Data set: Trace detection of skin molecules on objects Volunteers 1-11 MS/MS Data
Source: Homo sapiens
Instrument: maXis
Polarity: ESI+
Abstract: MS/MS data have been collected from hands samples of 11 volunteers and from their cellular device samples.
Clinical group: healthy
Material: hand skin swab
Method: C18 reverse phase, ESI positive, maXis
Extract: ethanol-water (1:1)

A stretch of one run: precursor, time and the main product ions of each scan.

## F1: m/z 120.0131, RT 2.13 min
78.9861	17.3
84.9610	16.5
110.0363	15.3
120.0104	100.0

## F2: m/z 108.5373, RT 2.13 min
84.6680	14.5
87.0044	35.5
88.5098	41.3
92.6129	4.3
97.5148	47.8
98.0143	10.1
98.5116	100.0
106.5387	22.5

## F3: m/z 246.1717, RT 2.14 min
85.0259	16.5
86.0922	15.9
110.0696	19.1
135.0527	40.5
183.1608	14.2
187.0940	21.0
192.1317	17.8
200.9729	9.7
210.1630	5.5
214.7549	1.9
227.2006	6.8
228.7682	8.7
230.9543	8.1
246.1706	100.0

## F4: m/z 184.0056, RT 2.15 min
84.9573	44.9
89.9414	49.1
97.9646	31.3
101.0620	43.2
101.9477	39.0
113.9622	48.3
125.9806	22.9
141.9589	100.0
142.9820	25.4
143.9912	46.6
159.9651	28.8
161.9563	28.8
172.9653	39.8
174.9852	33.1

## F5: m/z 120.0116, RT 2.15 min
78.9907	32.2
97.8863	36.9
120.0131	100.0

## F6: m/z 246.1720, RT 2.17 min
85.0300	21.6
86.0968	19.5
109.0996	10.2
115.0770	10.0
132.0277	10.0
135.0512	18.2
144.1045	8.4
154.9273	9.5
155.1477	7.7
164.8447	11.4
179.0020	10.9
187.0630	9.5
187.0936	18.2
193.0677	13.4
226.9882	3.6
235.0806	15.0
246.1712	100.0

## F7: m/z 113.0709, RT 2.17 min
86.0599	100.0
101.0122	44.4
102.5149	47.5

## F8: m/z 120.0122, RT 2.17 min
88.0241	6.5
120.0113	100.0

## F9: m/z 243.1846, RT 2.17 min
86.0979	13.4
121.0957	10.6
139.0546	16.9
161.0265	18.9
165.0592	16.9
175.0381	18.1
180.9444	21.7
218.1407	21.7
219.1553	20.5
220.9609	16.1
221.0171	19.7
221.1538	21.7
243.1847	100.0

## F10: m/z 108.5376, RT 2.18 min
86.5062	41.9
89.5270	22.5
97.5176	48.8
98.5126	100.0
99.2964	12.4
101.5847	14.0

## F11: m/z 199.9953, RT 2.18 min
142.9762	38.8
158.0026	44.0
158.9642	77.6
159.0012	10.3
161.0042	29.3
175.9735	100.0
176.9828	24.1
179.0233	29.3
199.9989	38.8

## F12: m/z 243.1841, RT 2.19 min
86.0961	23.8
89.0610	31.8
109.0643	29.2
123.0537	23.2
123.1243	41.7
200.7733	9.9
224.2102	32.4
243.1822	100.0

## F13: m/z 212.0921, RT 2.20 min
101.0682	33.3
102.9686	41.0
121.0289	50.5
125.9871	41.9
131.0378	41.0
131.9752	30.5
133.9751	100.0
152.9434	49.5
162.0073	44.8
170.9523	41.9
172.9735	38.1
196.1419	41.9

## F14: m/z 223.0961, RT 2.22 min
86.9247	25.0
97.9670	88.2
101.9598	78.0
139.0310	63.3
159.9681	72.1
160.9860	30.9
162.1438	97.1
162.9324	48.6
165.0361	100.0
170.9650	60.3
172.9759	54.4
180.9550	63.3
184.9688	36.8
189.1469	75.0
201.9700	47.1
220.9341	52.9

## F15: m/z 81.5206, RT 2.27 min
79.0179	100.0

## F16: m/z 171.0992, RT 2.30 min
84.9566	16.5
112.0021	18.3
113.0739	27.2
118.9430	11.2
125.9875	21.4
130.9649	13.4
131.1060	18.3
131.9249	21.4
132.0003	23.2
143.9924	12.1
148.0176	19.2
148.9701	17.0
149.9402	16.5
155.0957	18.8
171.0974	100.0

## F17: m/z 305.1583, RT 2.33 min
109.0975	12.9
129.0531	18.8
171.0275	10.7
173.1172	15.1
209.8750	9.6
211.9489	12.9
239.0829	14.4
241.9020	14.4
263.9054	13.3
264.9034	17.7
265.0588	5.9
266.0798	11.4
275.0960	4.1
277.9038	12.2
286.7830	5.9
287.9664	7.0
301.7837	17.3
305.1578	100.0

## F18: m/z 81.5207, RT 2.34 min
79.0180	100.0
80.0158	39.9

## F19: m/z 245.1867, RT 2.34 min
86.0978	53.7
97.1009	26.6
132.1008	26.6
135.0595	29.4
173.0152	29.9
177.9896	19.2
179.9986	26.0
184.1663	26.0
200.9957	24.3
201.1424	35.6
227.1529	26.0
245.1877	100.0

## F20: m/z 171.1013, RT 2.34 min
94.8969	6.2
114.8744	6.2
127.0703	34.4
130.0029	100.0
130.9648	31.2
131.0286	43.7
132.0025	32.3
134.9402	37.5
150.0157	47.9
163.9648	38.5

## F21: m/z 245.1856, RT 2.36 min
86.0983	78.6
135.0514	85.7
138.9632	100.0
163.0062	76.8
211.1824	67.8
212.1488	78.6
221.9880	64.3
226.9582	48.2
229.1749	64.3
245.1859	69.6

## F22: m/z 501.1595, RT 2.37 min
110.0656	36.2
125.0695	35.4
155.0833	40.2
157.0412	33.1
162.0630	30.7
200.0158	4.7
225.0894	31.5
268.7012	19.7
281.0093	34.6
309.6707	39.4
340.8942	28.3
349.1731	29.9
360.8042	24.4
401.8088	40.9
402.7263	33.9
403.9045	36.2
432.4930	33.1
463.1496	18.1
469.4716	30.7
476.7913	17.3
477.5298	33.9
499.1213	27.6
499.1613	16.5
501.1548	100.0

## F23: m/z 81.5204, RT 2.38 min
79.0159	91.1
79.0350	100.0

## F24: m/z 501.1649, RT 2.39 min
112.0905	2.6
154.0941	15.8
157.0536	4.7
199.0325	10.6
221.0762	8.4
300.0105	5.8
355.1109	6.9
362.9228	7.4
368.8652	4.5
368.9951	2.8
380.1305	11.5
380.9724	11.9
393.0739	5.0
411.1273	6.3
421.9365	9.7
444.8099	7.8
455.0740	7.4
462.8628	11.5
467.1301	6.9
472.1212	5.6
475.3071	12.5
481.4319	3.5
482.0998	8.6
498.7474	10.2
499.0857	8.4
499.2323	2.0
499.2634	5.8
501.1590	100.0

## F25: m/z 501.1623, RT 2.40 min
155.9912	48.5
186.0933	77.9
228.1014	57.3
238.9110	55.8
256.1403	70.6
275.0870	69.1
286.1303	77.9
369.1087	67.6
386.9001	32.3
428.6552	64.7
460.0093	41.2
463.8393	20.6
490.0323	88.2
490.5255	100.0
495.2457	23.5
499.1927	26.5
499.2327	39.7

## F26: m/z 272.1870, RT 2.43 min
115.0386	13.9
123.1150	22.4
151.0748	2.5
158.9586	15.6
202.9546	11.8
215.0526	24.5
221.0407	5.5
228.9731	21.9
230.0035	19.4
232.9265	16.5
255.0875	13.5
257.2330	6.3
272.1835	100.0

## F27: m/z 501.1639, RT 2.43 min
152.0297	18.1
174.1420	20.3
183.0829	24.3
223.0827	19.5
257.0735	11.1
275.0763	12.4
289.9205	23.4
294.1725	15.5
296.8495	13.7
298.8575	11.1
305.2417	16.8
309.9752	19.5
311.2757	12.8
328.0331	16.4
340.0536	22.1
341.2283	13.3
342.1180	16.4
369.1211	21.2
381.1858	11.5
443.4434	4.9
471.0974	17.3
474.0894	10.6
486.1475	15.0
486.6651	11.5
487.1391	14.2
496.2681	5.3
499.1789	19.9
501.1582	100.0

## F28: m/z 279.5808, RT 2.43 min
95.0869	24.0
114.8446	13.0
120.0779	16.0
149.1352	12.2
153.0540	17.6
166.0188	15.6
198.0096	14.9
201.0522	6.1
213.0506	9.5
214.0592	17.9
219.0227	11.5
227.0750	13.7
227.9150	11.1
232.0642	30.9
234.1483	16.8
235.0957	13.7
239.1230	13.7
241.0243	9.9
241.0706	6.9
245.2201	10.7
254.9446	12.2
255.3004	10.7
256.1464	14.1
259.0659	40.1
268.0720	100.0
270.0983	4.6
273.1960	3.8
277.0812	29.0

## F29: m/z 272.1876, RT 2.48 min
129.9607	52.9
147.0005	27.3
164.0742	26.4
187.0030	21.5
187.0574	32.2
227.9448	28.9
230.9575	19.8
232.8626	33.1
233.0387	12.4
234.9645	26.4
249.0877	38.0
256.9586	28.9
272.1847	100.0

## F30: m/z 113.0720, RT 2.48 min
86.0592	65.5
86.0775	98.3
95.0229	68.9
96.0824	81.1
97.0655	100.0

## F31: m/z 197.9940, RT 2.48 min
107.0032	37.9
123.0424	19.9
128.9537	38.5
151.0478	34.2
156.9651	100.0
158.0029	34.2
174.9756	34.2
176.0155	19.9
176.9800	34.8
177.0197	37.9
177.0699	11.2
178.9753	24.2
192.9763	19.3
194.9124	24.2

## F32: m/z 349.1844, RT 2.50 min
111.9768	9.1
113.0591	33.3
120.0823	43.1
121.1482	28.8
132.0734	20.9
166.0726	20.3
187.0657	20.9
191.0693	26.1
198.0740	17.0
233.1664	45.8
249.1475	29.4
255.1352	30.7
260.9080	28.8
268.1668	28.1
295.0840	28.1
311.8655	30.1
313.1664	21.6
325.0143	25.5
346.3394	9.1
349.1823	100.0

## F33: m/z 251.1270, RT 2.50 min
84.9611	18.8
113.0739	21.8
163.1128	32.7
165.1257	17.0
200.9592	24.2
208.9455	26.7
215.0293	14.6
216.9230	26.7
219.2112	14.6
225.2834	23.0
228.0982	13.3
232.0774	23.6
233.8441	9.1
234.9373	15.1
251.1250	100.0

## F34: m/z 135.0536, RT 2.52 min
91.0541	13.1
100.9883	11.7
115.9985	15.7
116.9623	17.2
123.0426	19.3
124.0154	18.2
124.9717	18.2
135.0527	100.0

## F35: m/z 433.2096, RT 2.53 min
182.0753	20.0
190.0454	18.2
207.1384	24.2
214.0506	21.2
234.1455	27.9
253.1633	20.0
273.8541	30.9
278.1197	25.5
295.9698	10.9
301.1383	28.5
308.8280	24.2
330.6719	27.9
340.0613	28.5
343.2154	23.0
352.9556	9.7
368.8005	24.2
370.8161	19.4
386.8766	4.8
399.8619	33.3
413.1626	23.6
433.2056	100.0

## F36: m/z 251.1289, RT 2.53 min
140.8334	79.7
176.0607	64.4
187.9837	57.6
198.9317	49.2
211.9375	66.1
223.0205	88.1
226.9913	57.6
232.0746	59.3
234.9527	44.1
239.9389	98.3
242.0446	100.0
245.0677	32.2

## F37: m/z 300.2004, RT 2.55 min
102.0885	16.8
112.0379	20.0
117.0892	34.4
119.9581	22.4
126.0581	34.4
132.0826	46.4
137.0776	42.4
141.1593	19.2
160.0513	44.8
162.1466	31.2
192.8744	35.2
193.1407	96.0
194.9103	30.4
216.1243	24.0
216.9996	35.2
226.2099	21.6
227.1471	33.6
245.1455	24.0
245.1860	15.2
250.1595	30.4
250.2507	32.8
265.1465	41.6
268.1083	37.6
272.1649	42.4
272.9102	32.8
285.1319	26.4
295.7849	15.2
300.1999	100.0

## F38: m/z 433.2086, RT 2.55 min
83.0599	26.7
104.0531	24.0
133.1086	29.3
166.0445	4.0
294.1795	13.3
295.2072	5.3
306.1286	21.3
321.1357	33.3
324.1115	27.3
337.1115	30.7
352.1862	21.3
385.3913	8.0
385.9499	7.3
388.3291	36.0
388.7761	30.0
393.9974	24.0
406.9682	23.3
416.2446	16.0
424.8586	36.0
426.1633	13.3
431.2490	17.3
433.2075	100.0

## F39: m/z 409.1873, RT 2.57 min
127.0344	15.0
135.1493	28.6
140.0696	21.1
197.1235	24.1
227.1470	30.1
239.0953	25.6
245.1173	21.8
282.9061	27.1
293.9099	28.6
296.9455	27.1
297.1512	46.6
298.1977	34.6
305.1410	27.8
317.8472	42.8
321.0108	23.3
339.2180	31.6
339.2619	27.1
340.2261	40.6
341.2594	38.4
349.1841	39.8
350.1845	13.5
361.2424	20.3
361.2840	42.1
375.1023	19.5
391.0733	21.8
399.8297	20.3
407.1911	85.7
409.1876	100.0

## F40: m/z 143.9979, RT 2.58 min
84.9566	39.8
102.9725	39.8
104.0119	46.0
109.1203	44.2
121.9683	26.5
122.0216	100.0
125.9841	52.2
126.0121	35.4
133.9819	45.1

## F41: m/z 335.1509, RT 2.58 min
85.0638	15.9
120.0910	14.9
143.1201	25.0
163.0061	24.0
171.1173	21.6
181.0515	18.3
185.1583	17.8
212.9345	16.8
215.0672	26.4
258.8976	16.3
259.1088	3.8
265.1528	17.3
267.1320	16.8
270.0199	18.3
274.0316	9.6
275.8950	13.9
295.1865	15.4
317.1443	26.9
317.2022	19.2
318.3935	10.6
324.8744	28.4
333.1246	17.8
333.1534	13.0
333.1972	17.3
335.1493	100.0

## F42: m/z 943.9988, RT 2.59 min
172.9054	26.3
331.1419	48.7
395.2139	40.8
396.2109	51.3
423.1219	51.3
425.1289	43.4
425.1700	28.9
441.1137	71.1
479.1957	100.0
493.7414	51.3
573.7700	38.1
584.9623	42.1
667.2915	40.8
669.5334	44.7
711.6336	39.5
720.8525	32.9
738.5710	43.4
764.8093	22.4
768.0689	32.9
799.0381	40.8
836.6373	7.9
854.6764	64.5

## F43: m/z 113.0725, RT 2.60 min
86.0609	78.2
87.0583	28.2
95.0132	29.0
113.0727	100.0

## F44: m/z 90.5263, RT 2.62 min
79.0170	100.0
88.0218	55.7
88.5248	23.8
88.7907	8.1
90.5257	17.6

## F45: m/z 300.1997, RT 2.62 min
102.0863	33.6
125.9204	9.6
133.0487	33.6
133.9311	44.5
142.0276	34.3
162.0906	33.6
164.0640	28.8
171.1158	27.4
180.0918	22.6
185.1553	18.5
193.1384	100.0
202.1029	45.9
203.1130	31.5
215.0348	28.8
216.1190	54.8
232.9080	18.5
233.0325	16.4
233.0659	26.0
259.0669	30.8
259.2238	11.6
269.0367	15.1
270.9190	29.4
287.1769	32.9
300.1975	99.3

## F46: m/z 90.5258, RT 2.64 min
79.0170	84.1
79.3659	8.3
88.0224	100.0
88.6090	9.0

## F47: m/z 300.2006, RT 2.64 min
86.0996	8.5
87.0415	9.7
102.0943	12.1
115.0410	18.2
122.8748	10.2
123.1170	13.6
124.1191	10.7
126.0544	7.8
143.1295	11.7
157.0858	9.5
159.0642	15.5
176.1026	9.2
183.9126	8.7
190.9207	13.1
193.1382	63.3
195.9160	11.9
202.1071	9.7
202.1279	8.3
203.1386	9.0
216.1233	9.7
242.1493	10.2
243.1190	11.4
257.2455	7.5
280.1161	7.3
284.8863	10.7
300.1971	100.0

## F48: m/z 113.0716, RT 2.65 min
86.0587	78.2
102.0280	85.4
108.8711	10.9
113.0677	100.0

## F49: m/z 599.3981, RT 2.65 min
102.0923	57.9
107.0834	94.7
125.9360	57.9
135.0544	75.5
184.1662	93.0
216.1329	98.3
244.1154	86.0
269.1281	87.7
279.0154	59.7
285.1348	71.9
287.0657	77.2
317.1523	73.7
355.2079	61.4
363.9385	82.5
399.4754	75.5
400.9436	70.2
419.0200	73.7
430.8395	100.0
435.2597	68.4
443.5100	73.7
488.6762	80.7
491.1061	77.2
515.8454	59.7
541.2249	82.5
541.2758	66.7
567.2660	82.5
578.9453	70.2
595.1167	77.2

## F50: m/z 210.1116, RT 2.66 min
99.1162	71.9
109.1142	68.4
123.0823	96.5
151.0431	73.7
151.1140	64.9
172.9682	84.2
181.0462	100.0
188.0491	47.4
193.0760	89.4
204.9742	52.7

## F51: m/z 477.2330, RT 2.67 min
194.0916	16.8
202.0659	15.4
207.0066	13.1
226.0782	11.7
302.8870	12.4
314.1246	5.4
314.1669	3.7
347.1135	9.4
376.7953	4.0
377.7340	17.4
392.7153	2.0
394.9295	14.4
405.6973	14.8
413.0007	11.1
415.2510	4.0
426.1919	5.0
426.6519	14.1
438.8611	14.1
460.0730	12.1
467.1990	11.1
471.6719	13.4
473.6913	6.4
475.2205	10.7
475.2812	21.5
477.2297	100.0
